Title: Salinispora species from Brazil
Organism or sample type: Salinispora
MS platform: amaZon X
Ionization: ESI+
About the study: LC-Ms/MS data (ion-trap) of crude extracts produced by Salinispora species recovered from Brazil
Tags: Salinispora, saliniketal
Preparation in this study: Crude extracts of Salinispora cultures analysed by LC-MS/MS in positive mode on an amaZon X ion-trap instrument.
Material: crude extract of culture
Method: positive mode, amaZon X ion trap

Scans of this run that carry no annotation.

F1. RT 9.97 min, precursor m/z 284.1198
large (10-100%): 268.050; 267.069; 249.054
small (0-10%): 266.077; 224.211; 223.048; 219.023

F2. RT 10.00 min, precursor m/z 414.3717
large (10-100%): 283.056; 282.062; 264.065
small (0-10%): 218.063

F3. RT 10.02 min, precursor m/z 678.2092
large (10-100%): 536.156; 379.050; 364.204; 347.199; 338.143; 337.109; 336.077; 334.179; 321.030; 320.209; 318.987; 305.066; 289.093
small (0-10%): 473.085; 406.101; 323.029; 282.107; 249.108

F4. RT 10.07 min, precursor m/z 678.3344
large (10-100%): 536.135; 364.192; 347.099; 337.182; 334.200; 321.020; 320.187; 319.063; 318.129; 305.011; 282.111; 248.965
small (0-10%): 387.205; 379.008; 336.157; 303.035; 275.960; 274.992

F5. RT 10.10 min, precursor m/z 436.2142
large (10-100%): 422.066; 421.102; 305.074; 304.058; 289.057
small (0-10%): 417.144; 290.029

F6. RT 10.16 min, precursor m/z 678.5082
large (10-100%): 537.148; 536.150; 474.028; 379.035; 364.204; 347.133; 337.196; 336.261; 334.282; 321.008; 320.095; 319.000; 305.004; 265.083
small (0-10%): 579.132; 447.229; 290.045; 265.990

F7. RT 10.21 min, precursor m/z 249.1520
large (10-100%): 231.059; 215.023; 205.054; 203.038
small (0-10%): 232.179

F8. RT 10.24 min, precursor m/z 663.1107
large (10-100%): 607.396; 551.281; 540.227; 539.795; 539.227; 498.229; 497.900; 496.369; 495.258; 491.386; 488.014; 487.398; 486.427; 485.157; 467.287; 449.215; 307.075; 271.083

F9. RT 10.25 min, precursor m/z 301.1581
large (10-100%): 283.076
small (0-10%): 299.029; 284.148; 282.090; 281.051; 277.069; 269.054; 265.056; 247.085; 240.023; 225.023; 210.958

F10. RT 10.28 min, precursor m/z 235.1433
large (10-100%): 227.586; 216.836; 215.992

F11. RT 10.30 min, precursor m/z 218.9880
large (10-100%): 219.053

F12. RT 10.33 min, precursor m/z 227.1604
large (10-100%): 210.083

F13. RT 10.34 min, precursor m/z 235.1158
large (10-100%): 227.055; 218.992

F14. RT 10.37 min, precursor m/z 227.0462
large (10-100%): 210.023

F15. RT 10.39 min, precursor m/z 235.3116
large (10-100%): 217.616

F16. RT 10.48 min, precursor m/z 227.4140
large (10-100%): 209.145; 207.961
small (0-10%): 209.917

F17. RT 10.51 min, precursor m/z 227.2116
large (10-100%): 209.103; 208.085

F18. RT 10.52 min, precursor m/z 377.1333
large (10-100%): 359.055; 331.053; 245.057; 244.000; 243.015
small (0-10%): 361.181; 360.028; 358.032; 341.098; 335.057; 334.039; 329.114; 317.112; 292.054; 257.992; 227.116; 218.020; 200.116

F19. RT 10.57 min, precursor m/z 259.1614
large (10-100%): 241.023; 240.054; 231.178

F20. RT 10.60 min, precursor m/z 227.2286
large (10-100%): 209.044

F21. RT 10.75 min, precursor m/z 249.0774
large (10-100%): 215.961; 203.929

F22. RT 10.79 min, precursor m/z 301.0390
large (10-100%): 283.088; 282.121; 208.054
small (0-10%): 257.054; 251.991; 245.023

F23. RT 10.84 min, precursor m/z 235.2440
large (10-100%): 231.492; 227.148; 222.523; 217.055

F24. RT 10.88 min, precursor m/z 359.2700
large (10-100%): 343.992; 341.134; 340.039; 321.116; 316.086; 314.211; 311.054; 302.148; 301.148; 298.062; 252.081; 244.148; 233.992; 228.147; 227.091
small (0-10%): 356.085; 325.085; 256.992

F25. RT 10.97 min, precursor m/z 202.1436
large (10-100%): 202.054; 201.768

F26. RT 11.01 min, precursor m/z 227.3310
large (10-100%): 211.086

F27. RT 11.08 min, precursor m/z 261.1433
large (10-100%): 244.273; 243.060; 242.023; 233.084; 215.099

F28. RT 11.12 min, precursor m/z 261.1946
large (10-100%): 243.062; 233.046; 216.142; 215.069; 205.024
small (0-10%): 217.022

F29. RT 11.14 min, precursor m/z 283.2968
large (10-100%): 266.210; 265.168; 240.054; 224.116
small (0-10%): 213.051

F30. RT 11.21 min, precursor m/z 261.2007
large (10-100%): 233.118; 215.311; 215.023
small (0-10%): 243.054

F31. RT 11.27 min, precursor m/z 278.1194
large (10-100%): 259.040; 245.040; 235.023; 233.169; 232.073; 213.961
small (0-10%): 266.842; 264.051; 260.021; 217.992; 215.084

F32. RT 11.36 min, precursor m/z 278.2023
large (10-100%): 259.992; 232.127; 230.992; 215.992
small (0-10%): 259.114

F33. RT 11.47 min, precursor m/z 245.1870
large (10-100%): 225.978

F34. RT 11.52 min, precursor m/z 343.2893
large (10-100%): 325.091; 270.055; 269.008; 241.039; 213.031
small (0-10%): 334.211; 326.108; 295.086; 223.032

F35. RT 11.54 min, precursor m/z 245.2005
large (10-100%): 226.052; 216.117

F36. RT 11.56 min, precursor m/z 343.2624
large (10-100%): 325.111; 269.030; 241.007; 213.011
small (0-10%): 326.092; 325.333; 295.074; 270.066; 267.140; 222.991; 213.961

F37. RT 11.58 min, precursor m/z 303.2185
large (10-100%): 285.115; 284.148; 273.070; 261.065; 257.117; 244.004; 243.049; 214.055; 202.112; 200.981
small (0-10%): 262.054; 217.100

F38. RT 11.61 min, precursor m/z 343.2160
large (10-100%): 326.130; 325.089; 269.015; 214.022; 213.031
small (0-10%): 324.143; 312.024; 269.967; 267.055; 241.028

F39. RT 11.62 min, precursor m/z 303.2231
large (10-100%): 273.117; 270.897; 262.136; 261.089; 243.127; 214.117; 201.058
small (0-10%): 285.115; 218.055

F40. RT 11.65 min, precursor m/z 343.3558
large (10-100%): 326.119; 325.104; 269.011; 213.011
small (0-10%): 269.964; 241.057; 223.048; 206.992

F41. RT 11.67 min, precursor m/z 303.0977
large (10-100%): 285.197; 284.064; 273.031; 262.027; 261.119; 201.027
small (0-10%): 271.022; 260.182; 244.054; 243.054; 230.053; 207.930

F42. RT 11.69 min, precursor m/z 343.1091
large (10-100%): 325.088; 270.041; 269.005; 241.019; 213.001
small (0-10%): 324.099; 316.086; 294.977; 267.174; 266.931; 223.002; 204.023

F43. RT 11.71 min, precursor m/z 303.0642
large (10-100%): 285.073; 284.054; 273.085; 261.066; 243.120; 227.899; 200.984
small (0-10%): 291.117; 272.117; 256.222; 255.960; 246.180; 245.024; 214.085; 210.023; 209.180; 200.026

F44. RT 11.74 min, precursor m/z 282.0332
large (10-100%): 265.273; 264.054; 263.005; 254.082; 246.023; 239.054; 234.991; 217.054
small (0-10%): 264.271; 257.928; 253.048; 237.177

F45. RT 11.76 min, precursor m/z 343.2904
large (10-100%): 325.105; 270.024; 269.014; 213.016
small (0-10%): 331.086; 326.176; 297.169; 295.089; 257.055; 243.929; 241.029; 238.180; 224.148; 218.992; 213.204

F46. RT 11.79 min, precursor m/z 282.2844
large (10-100%): 279.086; 264.992; 263.989; 254.194; 254.012; 200.049

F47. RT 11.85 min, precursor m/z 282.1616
large (10-100%): 264.093; 263.240; 263.038; 255.086; 254.067; 234.899; 225.054; 224.023
small (0-10%): 237.084

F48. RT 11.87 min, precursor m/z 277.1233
large (10-100%): 249.087; 232.141
small (0-10%): 257.992; 244.085; 234.023; 233.053; 204.211

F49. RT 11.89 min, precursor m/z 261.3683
large (10-100%): 233.078; 215.060
small (0-10%): 259.023; 247.180; 242.251; 242.024; 232.024; 231.054; 200.991

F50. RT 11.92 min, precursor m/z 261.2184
large (10-100%): 233.992; 233.036; 232.144; 215.992
small (0-10%): 216.233

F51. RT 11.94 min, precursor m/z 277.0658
large (10-100%): 249.131
small (0-10%): 255.961; 250.055; 248.148; 232.093; 220.148; 217.898; 207.960

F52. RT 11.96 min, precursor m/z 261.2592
large (10-100%): 244.054; 234.148; 233.052; 232.023

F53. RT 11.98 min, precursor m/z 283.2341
large (10-100%): 265.149; 264.017; 262.023; 247.210; 223.023; 205.929
small (0-10%): 237.141

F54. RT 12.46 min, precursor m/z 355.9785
large (10-100%): 339.083; 338.149; 337.073; 323.147; 319.115; 317.148; 298.211; 296.111; 282.086; 281.125; 274.930; 253.896; 250.149; 249.137; 242.054; 212.117; 211.051; 204.083

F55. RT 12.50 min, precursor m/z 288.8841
large (10-100%): 273.993; 254.991; 243.117; 215.148
small (0-10%): 244.021

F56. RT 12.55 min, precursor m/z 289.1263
large (10-100%): 271.015; 270.149; 268.930; 260.085; 259.086; 252.211; 246.055; 243.149; 218.179
small (0-10%): 226.052; 220.020; 202.959

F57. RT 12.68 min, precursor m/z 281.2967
large (10-100%): 234.053; 220.992; 202.148
small (0-10%): 262.927

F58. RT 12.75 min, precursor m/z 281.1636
large (10-100%): 261.929; 245.242; 236.929
small (0-10%): 205.750

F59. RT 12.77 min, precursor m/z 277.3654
large (10-100%): 259.036; 254.054; 249.112; 232.105; 231.039
small (0-10%): 275.028; 260.118; 244.992; 216.961; 206.990

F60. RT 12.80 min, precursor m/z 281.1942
large (10-100%): 262.022; 260.054; 237.997; 237.101; 212.959; 208.990; 207.992; 206.037
small (0-10%): 262.985; 216.240

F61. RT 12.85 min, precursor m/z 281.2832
large (10-100%): 263.099; 262.974; 262.117; 248.992
small (0-10%): 263.315; 245.121

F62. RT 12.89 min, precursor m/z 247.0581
large (10-100%): 230.041; 202.041
small (0-10%): 230.182; 218.023

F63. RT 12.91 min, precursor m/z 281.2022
large (10-100%): 272.117; 270.086; 266.992; 263.205; 263.050; 252.148; 238.180; 206.001; 202.867

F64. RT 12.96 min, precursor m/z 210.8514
large (10-100%): 207.117

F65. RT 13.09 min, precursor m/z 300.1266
large (10-100%): 282.132; 239.023; 208.086
small (0-10%): 225.992; 225.053

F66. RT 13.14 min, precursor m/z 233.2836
large (10-100%): 233.120

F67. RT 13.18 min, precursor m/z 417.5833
large (10-100%): 399.208; 285.100; 267.115; 203.130
small (0-10%): 400.183; 317.179; 286.042; 268.067

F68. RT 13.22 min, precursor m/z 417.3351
large (10-100%): 399.184; 286.113; 285.088; 267.134; 203.069
small (0-10%): 400.119; 268.024

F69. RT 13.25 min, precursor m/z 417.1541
large (10-100%): 399.159; 285.110; 267.135; 203.075
small (0-10%): 317.194; 286.117; 246.055; 204.151

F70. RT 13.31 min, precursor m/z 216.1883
large (10-100%): 216.080

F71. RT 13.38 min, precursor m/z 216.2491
large (10-100%): 216.049

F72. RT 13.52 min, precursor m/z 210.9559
large (10-100%): 209.992

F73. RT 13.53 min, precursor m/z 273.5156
large (10-100%): 240.992; 238.273; 237.086; 215.022

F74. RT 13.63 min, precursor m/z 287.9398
large (10-100%): 276.930; 273.117; 269.129; 259.180; 247.992; 246.086; 243.085; 242.055; 222.961
small (0-10%): 270.930; 270.047; 240.022; 229.085; 227.991; 205.085
